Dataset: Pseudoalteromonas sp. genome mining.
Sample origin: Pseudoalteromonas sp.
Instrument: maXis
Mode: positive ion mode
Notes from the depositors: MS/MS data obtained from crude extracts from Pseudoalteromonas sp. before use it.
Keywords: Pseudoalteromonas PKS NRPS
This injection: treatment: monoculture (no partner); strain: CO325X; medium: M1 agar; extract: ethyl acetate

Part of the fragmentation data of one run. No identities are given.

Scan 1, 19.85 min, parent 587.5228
585.485; 91,
585.438; 86,
489.235; 73,
455.987; 74,
337.235; 90,
331.330; 75,
305.247; 100,
289.094; 85,
278.212; 78,
218.052; 77,
192.068; 75,
177.101; 80,
115.066; 83,
104.994; 74

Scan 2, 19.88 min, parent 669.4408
667.940; 85,
667.695; 89,
667.445; 95,
667.195; 100,
666.956; 55,
621.405; 39,
563.372; 70,
554.870; 39,
505.329; 67,
254.144; 44,
175.127; 38,
173.148; 57,
117.089; 99,
115.111; 56

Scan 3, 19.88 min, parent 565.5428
562.336; 3,
328.343; 5,
327.333; 16,
322.310; 3,
312.323; 4,
311.311; 13,
310.310; 100,
309.329; 13,
299.301; 21,
283.283; 19,
282.276; 86,
281.291; 8,
237.218; 3,
216.038; 3

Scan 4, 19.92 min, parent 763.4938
679.465; 45,
621.423; 48,
554.872; 100,
525.349; 46,
496.837; 51,
495.303; 42,
435.284; 40,
409.268; 67,
351.232; 54,
175.129; 97,
168.109; 40,
157.157; 45,
133.084; 72,
115.073; 40

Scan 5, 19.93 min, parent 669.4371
667.696; 32,
667.450; 100,
667.196; 24,
622.425; 23,
622.035; 23,
621.409; 25,
563.376; 24,
505.330; 31,
495.311; 21,
351.214; 21,
233.170; 31,
153.103; 22,
124.080; 29,
117.092; 36

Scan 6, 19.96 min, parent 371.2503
354.258; 16,
353.256; 100,
325.258; 8,
260.202; 24,
239.115; 4,
230.134; 5,
221.211; 17,
213.136; 5,
176.103; 5,
150.089; 12,
136.112; 51,
123.106; 5,
111.099; 12,
97.088; 5

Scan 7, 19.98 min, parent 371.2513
369.378; 11,
354.263; 23,
353.258; 100,
325.262; 16,
260.203; 24,
232.211; 13,
222.214; 11,
221.213; 23,
220.202; 10,
204.133; 12,
192.171; 13,
162.091; 11,
136.111; 25,
97.085; 13

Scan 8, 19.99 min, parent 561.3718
559.519; 100,
559.381; 28,
559.131; 33,
519.280; 6,
517.277; 10,
473.274; 7,
443.343; 6,
411.327; 5,
386.981; 7,
377.256; 5,
327.340; 6,
310.313; 21,
282.270; 5,
247.004; 5

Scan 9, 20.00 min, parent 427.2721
425.414; 8,
425.285; 100,
383.268; 6,
382.230; 27,
367.138; 6,
358.141; 6,
336.220; 8,
299.167; 22,
298.165; 25,
256.158; 7,
213.105; 6,
206.095; 7,
171.008; 6,
169.189; 6

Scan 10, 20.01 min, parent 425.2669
383.240; 35,
382.229; 94,
381.270; 25,
378.239; 58,
364.229; 34,
350.109; 25,
325.215; 36,
309.323; 25,
299.170; 26,
298.165; 100,
270.166; 33,
180.087; 27,
157.119; 36,
119.083; 32

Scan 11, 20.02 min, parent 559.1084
557.491; 23,
517.282; 18,
357.070; 60,
356.073; 24,
305.203; 21,
301.056; 100,
300.074; 29,
299.058; 24,
287.010; 22,
269.003; 18,
227.055; 26,
225.057; 38,
223.063; 37,
207.089; 22

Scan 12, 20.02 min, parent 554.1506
551.631; 11,
371.109; 10,
357.067; 12,
356.072; 27,
355.068; 100,
300.062; 22,
299.058; 36,
297.078; 9,
285.009; 27,
281.048; 21,
266.999; 23,
227.032; 11,
225.041; 25,
223.066; 57

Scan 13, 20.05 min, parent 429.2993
427.297; 100,
427.241; 17,
383.271; 17,
382.236; 41,
298.161; 69,
266.135; 25,
240.121; 27,
213.105; 23,
179.124; 17,
177.049; 16,
167.100; 16,
132.984; 17,
131.005; 17,
95.084; 23

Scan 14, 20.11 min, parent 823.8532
821.392; 67,
820.296; 60,
505.324; 49,
447.291; 64,
438.790; 66,
438.285; 100,
409.261; 95,
380.746; 51,
233.170; 62,
215.136; 78,
186.125; 54,
177.109; 80,
157.095; 76,
153.101; 59

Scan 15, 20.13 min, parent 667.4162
665.863; 36,
664.479; 77,
622.036; 65,
621.415; 53,
612.402; 38,
584.389; 36,
525.359; 33,
495.324; 33,
447.297; 61,
438.275; 48,
351.227; 51,
342.724; 40,
313.198; 45,
186.124; 100

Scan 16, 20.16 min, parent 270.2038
254.241; 9,
230.143; 5,
227.165; 6,
226.151; 36,
225.159; 100,
207.149; 37,
201.118; 7,
196.166; 6,
168.098; 34,
167.116; 36,
157.131; 5,
140.104; 26,
126.093; 13,
122.094; 10

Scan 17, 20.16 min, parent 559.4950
557.484; 16,
557.293; 19,
551.604; 18,
525.863; 17,
519.327; 26,
518.278; 23,
499.387; 21,
283.031; 20,
251.025; 24,
226.948; 92,
218.929; 18,
216.919; 100,
164.994; 19,
158.955; 19

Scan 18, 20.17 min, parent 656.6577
654.437; 88,
654.248; 76,
612.424; 100,
583.400; 74,
554.365; 92,
429.794; 77,
409.274; 73,
402.240; 67,
336.918; 79,
266.851; 82,
218.920; 80,
216.919; 77,
164.093; 82,
117.092; 68

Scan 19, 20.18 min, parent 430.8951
429.389; 8,
429.320; 23,
428.303; 21,
390.214; 7,
304.987; 6,
299.174; 8,
285.102; 6,
277.013; 6,
226.950; 100,
206.892; 7,
178.117; 11,
158.962; 76,
153.040; 9,
152.996; 7

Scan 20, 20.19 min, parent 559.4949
517.298; 26,
491.329; 22,
431.207; 26,
430.351; 27,
358.067; 22,
249.095; 25,
241.158; 22,
226.992; 22,
226.950; 87,
220.053; 25,
218.912; 87,
216.919; 79,
158.962; 100,
148.930; 33

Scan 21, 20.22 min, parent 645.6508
643.763; 59,
642.538; 71,
636.210; 64,
614.710; 58,
563.372; 64,
547.701; 56,
409.263; 75,
389.245; 57,
376.950; 60,
331.199; 56,
313.704; 67,
251.036; 100,
216.119; 76,
197.778; 70

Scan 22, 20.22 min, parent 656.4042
654.350; 43,
654.227; 41,
653.338; 59,
646.436; 46,
642.945; 44,
641.432; 84,
621.420; 67,
496.328; 45,
409.281; 49,
331.212; 43,
251.032; 88,
226.945; 100,
216.920; 82,
117.088; 60

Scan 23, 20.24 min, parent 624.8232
623.026; 15,
622.030; 100,
558.016; 4,
540.008; 12,
478.002; 4,
476.001; 3,
393.970; 3,
351.958; 4,
351.231; 3,
331.952; 3,
289.937; 3,
226.952; 22,
216.920; 17,
158.962; 12

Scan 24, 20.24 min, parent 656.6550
654.689; 56,
654.441; 69,
621.425; 36,
563.370; 37,
464.301; 36,
438.290; 40,
387.014; 75,
380.243; 51,
371.239; 37,
251.033; 100,
226.947; 55,
200.950; 66,
158.958; 36,
157.087; 36

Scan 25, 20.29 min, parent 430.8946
429.312; 10,
299.174; 5,
294.931; 6,
269.985; 5,
238.070; 7,
227.947; 5,
226.948; 59,
204.974; 7,
196.102; 8,
175.145; 5,
174.969; 5,
167.105; 6,
159.962; 6,
158.961; 100

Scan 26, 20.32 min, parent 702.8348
700.716; 10,
700.470; 8,
700.212; 4,
699.987; 22,
699.487; 48,
698.993; 55,
689.704; 4,
679.453; 4,
612.904; 4,
362.928; 11,
294.936; 5,
226.950; 100,
216.919; 5,
158.963; 28

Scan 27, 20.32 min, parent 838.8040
583.392; 5,
498.899; 7,
467.306; 6,
447.280; 5,
430.914; 26,
380.238; 5,
362.926; 44,
294.940; 6,
233.168; 4,
226.949; 100,
216.921; 5,
158.962; 12,
133.082; 4,
117.086; 5

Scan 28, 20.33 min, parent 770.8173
769.014; 6,
630.086; 5,
612.416; 9,
561.354; 5,
430.915; 9,
428.831; 5,
380.241; 6,
362.930; 17,
352.896; 5,
294.942; 9,
226.950; 100,
216.916; 5,
186.119; 5,
158.962; 10

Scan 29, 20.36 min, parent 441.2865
423.293; 11,
396.247; 67,
382.223; 14,
378.238; 20,
313.186; 16,
312.178; 100,
298.160; 21,
284.183; 18,
280.152; 10,
229.100; 11,
227.124; 11,
181.123; 22,
135.078; 12,
107.085; 21

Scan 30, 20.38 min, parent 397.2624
337.227; 15,
336.225; 100,
311.354; 4,
292.174; 13,
291.172; 34,
268.973; 4,
267.140; 4,
263.169; 7,
236.125; 6,
234.111; 27,
166.092; 7,
158.128; 4,
136.071; 5,
123.078; 4

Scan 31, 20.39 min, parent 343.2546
325.256; 44,
282.220; 43,
280.197; 36,
253.164; 17,
241.143; 17,
237.154; 34,
235.142; 36,
209.128; 12,
196.097; 47,
181.128; 14,
178.086; 22,
168.101; 72,
140.068; 17,
136.075; 100

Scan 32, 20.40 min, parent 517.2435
515.358; 9,
501.265; 7,
500.253; 16,
499.259; 100,
474.274; 13,
473.278; 28,
455.262; 12,
455.086; 7,
300.100; 9,
247.090; 6,
205.060; 7,
175.037; 7,
146.996; 9,
140.064; 7

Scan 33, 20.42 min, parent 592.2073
589.218; 11,
588.226; 10,
587.230; 24,
571.209; 15,
570.215; 23,
569.215; 56,
554.203; 11,
553.205; 42,
552.209; 38,
551.202; 100,
535.187; 23,
533.196; 36,
523.210; 25,
505.199; 15

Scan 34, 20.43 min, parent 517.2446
515.346; 9,
500.262; 28,
499.258; 100,
482.249; 5,
481.248; 14,
474.278; 12,
473.273; 45,
471.269; 10,
457.235; 6,
455.258; 9,
446.286; 7,
445.284; 8,
206.040; 14,
165.004; 5

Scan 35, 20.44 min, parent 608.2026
587.206; 26,
586.211; 15,
585.211; 66,
569.198; 39,
568.205; 36,
567.196; 100,
551.191; 17,
550.197; 14,
549.191; 27,
540.211; 13,
539.204; 14,
523.192; 11,
521.194; 17,
384.106; 19

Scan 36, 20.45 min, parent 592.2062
588.230; 12,
587.225; 18,
571.213; 20,
570.225; 17,
569.211; 44,
553.201; 39,
552.206; 35,
551.205; 100,
533.219; 17,
533.197; 17,
525.196; 30,
523.209; 24,
505.200; 22,
255.022; 14

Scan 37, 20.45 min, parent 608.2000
603.218; 22,
588.206; 12,
587.207; 12,
586.227; 15,
585.210; 63,
569.200; 36,
567.201; 100,
551.206; 21,
549.191; 40,
539.208; 11,
523.189; 11,
521.185; 12,
384.115; 15,
356.104; 11

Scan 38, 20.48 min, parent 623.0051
558.017; 30,
541.009; 16,
540.006; 100,
478.986; 7,
477.992; 36,
475.992; 22,
455.992; 15,
415.964; 10,
413.973; 12,
393.969; 17,
351.959; 10,
331.957; 8,
291.935; 9,
247.936; 7

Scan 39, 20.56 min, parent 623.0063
558.017; 43,
541.009; 18,
540.006; 100,
477.988; 46,
475.992; 31,
457.977; 9,
455.986; 27,
415.969; 17,
413.976; 24,
393.971; 27,
351.959; 10,
331.953; 14,
290.925; 11,
289.941; 9

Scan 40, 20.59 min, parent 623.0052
558.013; 35,
541.014; 11,
540.007; 100,
478.986; 6,
477.986; 37,
475.993; 26,
455.989; 19,
415.972; 11,
413.980; 11,
393.971; 27,
351.958; 10,
331.955; 11,
289.942; 14,
269.933; 6

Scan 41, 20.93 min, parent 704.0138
645.025; 13,
644.006; 100,
626.816; 9,
537.759; 12,
529.173; 7,
525.665; 9,
494.869; 8,
475.038; 8,
423.773; 13,
401.229; 8,
353.235; 7,
314.153; 7,
301.207; 7,
239.105; 8
